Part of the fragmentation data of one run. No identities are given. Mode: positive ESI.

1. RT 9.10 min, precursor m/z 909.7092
904.7303; 999
909.7068; 783
631.4891; 322
854.7033; 200
605.4725; 194
577.5142; 177
870.6899; 159
184.0722; 67
887.7277; 60
293.2097; 55
853.7214; 43
869.7141; 41
760.5800; 31
860.7245; 28
860.2666; 26
892.7054; 25
843.7031; 24
758.5652; 21

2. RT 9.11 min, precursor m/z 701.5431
701.5449; 999
686.5543; 693
646.6444; 335
686.6370; 333
333.2023; 67
664.6562; 61
369.3500; 46
278.2823; 44
370.3526; 38
264.2675; 34
317.2075; 30
646.5640; 29
628.6343; 27
318.2102; 24

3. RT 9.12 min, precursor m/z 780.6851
766.6658; 999
701.5432; 281
780.6818; 216
721.6183; 145
708.6227; 125
686.5530; 87
102.1276; 74
369.3487; 52
686.6414; 50
646.6449; 41
766.5660; 28
721.4720; 25

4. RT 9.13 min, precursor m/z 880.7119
880.7150; 999
853.7180; 780
810.5934; 314
766.6658; 149
184.0724; 145
597.4853; 50
780.6826; 48
780.5506; 43
701.5416; 37
721.6204; 29
708.6278; 20

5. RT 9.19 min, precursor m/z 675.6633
640.6245; 999
360.3512; 182
675.6619; 113

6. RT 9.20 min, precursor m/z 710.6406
640.6252; 999
369.3503; 800
710.6379; 773
692.6312; 138
360.3512; 112
684.6114; 110
411.3457; 107
370.3533; 96
675.6602; 70
367.3337; 70
371.3573; 66
647.5745; 47
467.4073; 46
439.3758; 44
437.3600; 41
521.4509; 35
493.4213; 32
649.5767; 30
551.4971; 28
465.3945; 24
549.4834; 23
523.4713; 22

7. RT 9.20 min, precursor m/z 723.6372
723.6354; 999
369.3499; 576
710.6363; 506
640.6237; 433
59.0626; 301
692.6281; 100
411.3432; 51
437.3587; 48
521.4519; 47
367.3347; 44
493.4229; 42
684.6130; 40
647.5740; 38
439.3762; 32
675.6588; 31
360.3495; 29
370.3542; 29
465.3911; 29
549.4854; 28
467.4042; 26
371.3539; 20
649.5771; 15
577.5173; 15

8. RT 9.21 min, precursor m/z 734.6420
369.3499; 999
734.6378; 836
723.6354; 597
710.6367; 180
730.6091; 134
640.6232; 118
695.5698; 114
716.6298; 64
671.5707; 46
367.3347; 30
184.0714; 29
692.6341; 29
161.1311; 27
303.2302; 25
243.2094; 20

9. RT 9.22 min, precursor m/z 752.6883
747.6345; 999
752.6858; 948
735.5626; 374
88.1130; 368
735.6453; 207
734.6376; 87
369.3494; 64
723.6293; 40
370.3535; 34

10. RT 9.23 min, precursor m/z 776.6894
776.6857; 999
752.6874; 834
747.6342; 451
88.1129; 359
735.5631; 171
735.6412; 95
752.5460; 39
734.6396; 38
369.3520; 29

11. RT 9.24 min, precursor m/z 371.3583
369.3489; 999
367.3329; 148
371.3550; 121
161.1312; 82
147.1151; 77
175.1470; 40
215.1780; 34
133.1001; 33
149.1306; 32
287.2722; 27
135.1154; 25
243.2089; 25
259.2384; 24
201.1622; 23
273.2530; 22
257.2265; 21
159.1155; 20

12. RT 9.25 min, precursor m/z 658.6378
640.6205; 999
369.3480; 713
383.3283; 519
360.3491; 189
371.3559; 169
367.3309; 108

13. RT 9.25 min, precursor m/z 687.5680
687.5651; 999
369.3500; 487
682.6204; 172
367.3340; 80
647.5708; 67
319.2225; 44
640.6264; 20
161.1312; 13
147.1161; 11
243.2085; 11
301.2139; 10

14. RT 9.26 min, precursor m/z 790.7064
369.3499; 999
671.5711; 207
765.6058; 137
706.6121; 116
790.6953; 76
688.5749; 64
102.1275; 46
367.3324; 43
184.0718; 38
243.2112; 33
303.2307; 25
233.2257; 23
167.0688; 21
680.6068; 20

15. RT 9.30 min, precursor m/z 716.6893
711.5630; 999
711.6401; 375
716.6876; 235
59.0624; 167
370.3530; 117
369.3497; 110
343.2231; 77
703.6907; 64
703.5510; 43
693.6303; 26
325.2106; 21

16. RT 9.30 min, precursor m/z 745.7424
711.5637; 999
716.6879; 488
711.6395; 338
88.1127; 210
745.7372; 162
370.3513; 77
369.3496; 77
703.5558; 61
703.6924; 51
343.2216; 47
184.0730; 28
716.5766; 27
693.6302; 26

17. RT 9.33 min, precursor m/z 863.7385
369.3508; 999
696.5887; 416
863.7471; 244
590.4852; 46
846.7253; 42
311.2202; 33
293.2102; 32
243.2107; 29
147.1169; 28
161.1320; 27
679.5618; 27
564.4691; 25
259.2422; 23
287.2736; 21
257.2267; 20

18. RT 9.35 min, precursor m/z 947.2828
947.2834; 999
938.7723; 199
903.7388; 145
909.2559; 88
59.0629; 62
577.5161; 52
601.5174; 37
575.5015; 24
621.4854; 18
921.7488; 18
603.5300; 17
623.5017; 10
647.4984; 6
944.2556; 5

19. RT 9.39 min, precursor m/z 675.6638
640.6239; 999
360.3509; 497
675.6622; 198
642.2776; 62
658.6364; 46
638.5755; 27
641.9091; 27

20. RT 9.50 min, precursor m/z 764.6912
764.6873; 999
721.6201; 279
102.1290; 241
732.6179; 27
369.3502; 19
732.5511; 11
732.6973; 8
762.2385; 7
579.5311; 7

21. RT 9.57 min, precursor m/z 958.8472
919.7296; 999
884.7701; 168
897.7480; 84
914.7752; 59
615.4932; 40
602.5201; 29
879.7344; 21
603.5299; 20

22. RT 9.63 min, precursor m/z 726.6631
383.3285; 999
726.6588; 388
369.3496; 293
453.3942; 105
467.4063; 103
656.5970; 75
481.4238; 62
509.4546; 59
537.4838; 54
439.3756; 43
365.3189; 40
495.4420; 34
271.2296; 23
88.1127; 20

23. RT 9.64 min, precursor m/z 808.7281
806.5629; 999
726.6585; 453
806.6975; 351
383.3294; 314
184.0724; 246
577.5204; 118
369.3504; 113
453.3905; 94
467.4096; 91
481.4200; 74
749.5033; 68
625.5142; 64
656.5906; 60
537.4859; 53
623.4987; 51
509.4544; 46
551.4959; 41
549.4868; 33
747.4843; 30
523.4708; 30
685.5467; 28
439.3769; 28
726.5641; 26
495.4391; 22
146.9807; 21

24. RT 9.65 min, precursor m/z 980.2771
980.2712; 999
429.0878; 161
503.1060; 137
963.7239; 104
355.0693; 98
299.0611; 69
845.6588; 39
359.0278; 31
963.2469; 25
281.0506; 25
239.0943; 24
415.0351; 22
221.0835; 15
295.1023; 15
369.1208; 11
977.1246; 11
341.0168; 10
655.4901; 10
808.5768; 8
225.0421; 8
291.2309; 7

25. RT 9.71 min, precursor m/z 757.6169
752.6760; 999
369.3503; 759
757.6190; 474
623.5013; 165
479.4072; 150
453.3896; 141
665.5831; 132
682.6117; 112
297.2432; 110
493.4221; 97
563.5015; 84
679.5621; 70
507.4358; 69
577.5251; 66
567.4379; 57
371.3552; 57
549.4837; 55
241.0872; 54
535.4797; 46
297.1480; 44
481.4178; 42
370.3555; 40
353.2046; 37
752.7420; 36
367.3373; 32
467.4030; 31
279.2304; 31
383.3294; 28

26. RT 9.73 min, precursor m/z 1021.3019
871.6755; 999
1021.3013; 479
866.7168; 177
59.0626; 36
849.6943; 20

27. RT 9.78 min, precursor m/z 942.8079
897.6918; 999
916.7559; 972
899.7627; 439
892.7340; 344
907.7676; 302
597.4857; 288
621.4855; 287
623.4998; 258
605.5466; 251
617.5098; 214
925.7361; 198
615.4965; 171
645.4813; 99
603.5277; 82
337.2720; 77
647.4984; 76
595.4708; 75
571.4677; 55
881.7526; 52
277.2143; 49
285.2209; 47
625.5134; 45
875.7035; 44
643.5278; 39
599.4995; 37
601.5135; 30
939.7272; 25
619.4705; 24

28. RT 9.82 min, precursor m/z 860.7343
854.7120; 999
842.7166; 633
860.7247; 603
597.4832; 239
547.4672; 225
549.4838; 207
545.4517; 172
825.6942; 129
599.4989; 99
571.4689; 84
573.4857; 79
551.4998; 70
843.6976; 65
575.5004; 63
837.6921; 59
559.4669; 59
577.5162; 50
557.4545; 45
836.7807; 41
184.0717; 39
601.5164; 33
535.4678; 30
807.6765; 29
561.4851; 29
533.4529; 28
543.4415; 24
772.6490; 22
583.4700; 22

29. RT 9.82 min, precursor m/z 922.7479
922.7585; 999
854.7150; 354
860.7272; 320
842.7163; 234
549.4842; 196
860.6819; 185
597.4813; 91
551.5001; 71
547.4675; 65
545.4540; 56
825.6884; 54
843.7009; 51
599.5018; 46
575.4994; 42
577.5158; 41
573.4842; 34
837.6877; 27
860.5937; 23
601.5084; 18
559.4730; 18
887.8002; 18
557.4518; 16
759.5723; 15
571.4579; 14
905.7277; 13
772.6484; 13
605.5477; 12
561.4832; 10

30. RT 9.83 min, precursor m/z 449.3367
59.0623; 999
149.0217; 639
195.0511; 599
279.0927; 445
177.0442; 429
195.0167; 414
219.0543; 361
237.0613; 250
449.3399; 172
177.0039; 162
219.0935; 150
237.1028; 125
279.1377; 91
217.0718; 80
171.0381; 53
219.0766; 40
176.0254; 36
121.0275; 30

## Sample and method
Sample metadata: run type: pooled QC
Dataset: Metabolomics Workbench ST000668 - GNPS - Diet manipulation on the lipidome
